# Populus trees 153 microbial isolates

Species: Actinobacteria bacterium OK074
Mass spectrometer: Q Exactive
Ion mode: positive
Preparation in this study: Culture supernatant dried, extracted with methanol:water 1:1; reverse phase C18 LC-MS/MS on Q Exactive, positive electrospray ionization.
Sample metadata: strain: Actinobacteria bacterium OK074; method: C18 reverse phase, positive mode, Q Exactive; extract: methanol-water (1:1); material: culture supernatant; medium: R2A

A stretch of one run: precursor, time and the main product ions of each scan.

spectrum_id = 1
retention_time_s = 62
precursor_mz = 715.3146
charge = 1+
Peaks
307.1656;100,
355.1869;35,
229.1551;23,
373.1975;21,
337.1762;19,
116.0707;12,
308.1691;11,
517.2391;10,
679.2935;9,
319.1661;6,
230.1393;5,
164.1073;3,
213.1360;3,
680.2955;3

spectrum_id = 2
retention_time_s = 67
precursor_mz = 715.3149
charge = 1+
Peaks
307.1657;100,
355.1869;32,
229.1551;23,
373.1973;19,
337.1763;17,
308.1690;11,
116.0708;11,
517.2397;9,
679.2925;9,
319.1657;4,
230.1393;4,
356.1901;4

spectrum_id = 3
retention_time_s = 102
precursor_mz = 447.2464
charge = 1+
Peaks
229.1186;100,
173.1287;72,
201.1235;39,
183.1130;23,
247.1291;12,
230.1222;6,
330.1663;6,
129.1023;4,
211.1079;4,
116.0707;4,
118.0863;4

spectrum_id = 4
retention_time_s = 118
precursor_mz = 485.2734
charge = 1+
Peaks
371.2408;100,
175.1193;15,
197.1287;14,
372.2440;12,
243.1343;12,
197.0923;6,
310.1766;6,
485.2730;6,
179.0818;5,
354.2141;4,
292.1659;3

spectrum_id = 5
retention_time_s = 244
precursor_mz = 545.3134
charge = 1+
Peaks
256.1335;100,
273.1600;13,
257.1369;11

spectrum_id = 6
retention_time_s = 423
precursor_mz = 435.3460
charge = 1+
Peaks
194.0691;100,
372.3143;16,
149.0477;16,
418.3197;13,
242.2845;6,
148.0636;6,
435.3462;6,
195.0729;3

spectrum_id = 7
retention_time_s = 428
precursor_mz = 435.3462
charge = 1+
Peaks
194.0691;100,
149.0477;17,
372.3145;17,
418.3196;14,
148.0636;7,
435.3464;5,
242.2846;5,
195.0728;3

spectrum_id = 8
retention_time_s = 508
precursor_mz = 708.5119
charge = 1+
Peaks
551.3293;100,
607.3922;68,
495.2666;66,
552.3326;24,
608.3954;17,
663.4549;16,
496.2708;14,
439.2042;6,
664.4565;5

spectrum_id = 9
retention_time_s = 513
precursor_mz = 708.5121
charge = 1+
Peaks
551.3291;100,
495.2665;68,
607.3921;66,
552.3326;24,
608.3954;21,
663.4542;18,
496.2698;12,
439.2045;7,
664.4584;6

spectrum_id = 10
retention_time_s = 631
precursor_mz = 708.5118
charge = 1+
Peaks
551.3287;100,
607.3915;62,
495.2664;61,
552.3323;20,
608.3947;19,
663.4543;14,
496.2699;11,
439.2024;6,
664.4581;6
